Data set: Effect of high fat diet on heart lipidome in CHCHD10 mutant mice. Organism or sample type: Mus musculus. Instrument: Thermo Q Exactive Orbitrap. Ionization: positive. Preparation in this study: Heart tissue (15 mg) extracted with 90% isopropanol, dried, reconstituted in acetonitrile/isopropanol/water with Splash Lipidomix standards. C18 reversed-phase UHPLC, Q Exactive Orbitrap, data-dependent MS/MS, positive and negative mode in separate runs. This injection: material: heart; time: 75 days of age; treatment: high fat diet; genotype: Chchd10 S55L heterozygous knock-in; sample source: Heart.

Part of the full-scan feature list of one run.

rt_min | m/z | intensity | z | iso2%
24.17 | 828.7907 | 1.7e7 | - | -
24.17 | 913.8903 | 9.6e6 | 1 | -
24.17 | 899.8763 | 8.7e6 | - | -
24.17 | 570.5463 | 7.0e6 | 1 | -
24.19 | 906.7539 | 1.7e7 | - | -
24.19 | 603.5341 | 1.1e7 | 1 | -
24.21 | 900.7998 | 2.5e9 | 1 | 21
24.21 | 822.7534 | 5.7e7 | 1 | 18
24.21 | 984.8937 | 5.5e7 | 1 | -
24.21 | 958.8772 | 4.5e7 | 1 | -
24.21 | 944.8620 | 3.7e7 | 1 | 26
24.21 | 601.5182 | 3.2e7 | 1 | -
24.21 | 901.7283 | 7.9e6 | - | -
24.23 | 874.7845 | 1.9e9 | 1 | 19
24.23 | 970.8778 | 3.8e7 | 1 | -
24.23 | 575.5026 | 1.6e7 | 1 | -
24.23 | 880.7428 | 1.2e7 | - | -
24.23 | 577.5189 | 1.1e7 | 1 | -
24.23 | 883.7713 | 8.9e6 | 1 | -
24.25 | 848.7687 | 4.3e8 | 1 | 19
24.25 | 796.7375 | 1.1e7 | 1 | 28
24.25 | 900.8731 | 1.1e7 | 1 | -
24.27 | 905.7545 | 2.8e7 | - | -
24.27 | 986.8997 | 1.4e7 | - | -
24.27 | 918.8462 | 1.2e7 | 1 | -
24.27 | 930.8461 | 9.9e6 | 1 | -
24.29 | 879.7397 | 2.1e7 | - | -
24.29 | 932.8604 | 1.2e7 | 1 | 21
24.31 | 1010.9089 | 8.2e6 | 1 | -
24.37 | 952.8299 | 1.9e8 | 1 | -
24.37 | 836.7688 | 1.5e7 | 1 | 24
24.37 | 810.7534 | 7.9e6 | 1 | 14
24.39 | 888.7999 | 7.4e7 | 1 | 22
24.39 | 862.7845 | 4.1e7 | 1 | 18
24.39 | 978.8454 | 3.7e7 | 1 | -
24.39 | 914.8150 | 3.4e7 | 1 | 29
24.39 | 931.7707 | 9.6e6 | 1 | -
24.41 | 926.8145 | 3.1e8 | 1 | -
24.41 | 906.7906 | 6.6e6 | 1 | -
24.49 | 986.9095 | 4.9e7 | 1 | 28
24.49 | 972.8936 | 4.3e7 | 1 | 25
24.49 | 932.8634 | 1.1e7 | 1 | -
24.49 | 1012.9252 | 7.4e6 | 1 | 36
24.49 | 876.7292 | 6.7e6 | - | -
24.51 | 902.8156 | 2.1e9 | 1 | 22
24.51 | 928.8302 | 3.0e8 | 1 | -
24.51 | 960.8931 | 4.7e7 | 1 | 22
24.51 | 603.5341 | 4.1e7 | 1 | -
24.53 | 876.8004 | 1.8e9 | 1 | 20
24.53 | 577.5185 | 3.7e7 | 1 | -
24.53 | 946.8781 | 3.4e7 | 1 | 22
24.53 | 908.8092 | 1.7e7 | 1 | -
24.55 | 850.7848 | 5.0e8 | 1 | 18
24.55 | 934.8768 | 1.5e7 | 1 | 26
24.55 | 551.5026 | 8.7e6 | 1 | -
24.57 | 824.7691 | 6.6e7 | 1 | 17
24.57 | 881.7556 | 1.6e7 | 1 | 20
24.57 | 920.8615 | 1.3e7 | 1 | 20
24.57 | 882.7941 | 7.8e6 | 1 | -
24.59 | 907.7704 | 2.8e7 | 1 | 17
24.67 | 954.8460 | 8.7e7 | 1 | -
24.67 | 910.8205 | 2.4e7 | 1 | -
24.69 | 980.8612 | 2.3e7 | 1 | -
24.69 | 884.8048 | 1.5e7 | 1 | -
24.69 | 858.7896 | 1.0e7 | 1 | -
24.69 | 942.8455 | 8.1e6 | 1 | -
24.71 | 890.8159 | 6.0e7 | 1 | 24
24.71 | 916.8309 | 4.2e7 | 1 | 25
24.71 | 864.8005 | 2.6e7 | 1 | 22
24.73 | 838.7841 | 7.3e6 | 1 | 18
24.77 | 886.8211 | 1.5e7 | 1 | 19
24.81 | 860.8057 | 2.8e7 | 1 | 18
24.81 | 369.3512 | 2.8e7 | 1 | 4
24.81 | 690.6175 | 2.3e7 | 1 | 13
24.83 | 930.8464 | 3.2e8 | 1 | 23
24.83 | 956.8614 | 5.4e7 | 1 | -
24.83 | 834.7895 | 1.0e7 | 1 | 24
24.83 | 935.8003 | 9.6e6 | - | -
24.83 | 1014.9393 | 8.1e6 | 1 | 26
24.85 | 909.7854 | 2.2e7 | 1 | 15
24.85 | 974.9097 | 1.7e7 | 1 | 28
24.87 | 904.8314 | 9.5e8 | 1 | 22
24.87 | 988.9243 | 2.4e7 | 1 | 27
24.87 | 605.5499 | 1.5e7 | 1 | 11
24.89 | 962.9077 | 1.3e7 | 1 | 23
24.89 | 948.8924 | 9.4e6 | 1 | 23
24.91 | 878.8160 | 4.7e8 | 1 | 20
24.91 | 936.8386 | 1.2e7 | 1 | -
24.93 | 852.8004 | 7.9e7 | 1 | 19
24.93 | 883.7717 | 9.6e6 | 1 | 22
25.01 | 912.8355 | 1.6e7 | 1 | -
25.01 | 938.8521 | 1.2e7 | 1 | -
25.01 | 982.8744 | 8.8e6 | 1 | -
25.03 | 944.8618 | 1.0e7 | 1 | -
25.03 | 666.6177 | 8.2e6 | 1 | 11
25.05 | 918.8468 | 2.2e7 | 1 | 25
25.07 | 892.8317 | 1.3e7 | 1 | 22
25.13 | 888.8369 | 2.0e7 | 1 | 20
25.13 | 589.5551 | 7.8e6 | 1 | -
25.15 | 862.8214 | 4.6e7 | 1 | 19
25.15 | 563.5394 | 1.3e7 | 1 | -
25.17 | 958.8780 | 4.7e7 | 1 | 27
25.17 | 836.8058 | 2.7e7 | 1 | 19
25.17 | 984.8933 | 1.1e7 | 1 | -
25.19 | 932.8626 | 1.2e8 | 1 | 23
25.19 | 937.8169 | 8.1e6 | 1 | -
25.23 | 906.8470 | 1.3e8 | 1 | 22
25.23 | 911.8016 | 9.0e6 | 1 | 16
25.25 | 880.8316 | 3.5e7 | 1 | 19
25.25 | 940.8671 | 7.9e6 | 1 | -
25.29 | 914.8514 | 7.0e6 | 1 | -
25.33 | 946.8775 | 6.6e6 | 1 | -
25.37 | 369.3513 | 1.6e7 | 1 | 4
25.45 | 890.8528 | 1.2e7 | 1 | 22
25.45 | 986.9097 | 7.7e6 | 1 | -
25.47 | 864.8372 | 2.0e7 | 1 | 18
25.47 | 960.8940 | 1.6e7 | 1 | 24
25.51 | 934.8784 | 1.4e7 | 1 | 26
25.64 | 1195.1241 | 1.4e7 | 1 | 39
27.55 | 758.5686 | 1.4e7 | 1 | -
27.55 | 784.5834 | 8.0e6 | 1 | -
27.55 | 760.5835 | 7.9e6 | 1 | -
27.55 | 834.5993 | 7.4e6 | 1 | -
27.61 | 786.5995 | 3.3e7 | 1 | -
27.61 | 810.5991 | 1.9e7 | 1 | 25
27.61 | 788.6139 | 1.7e7 | 1 | 12
27.61 | 782.5685 | 1.2e7 | 1 | -
27.61 | 806.5683 | 9.4e6 | 1 | -
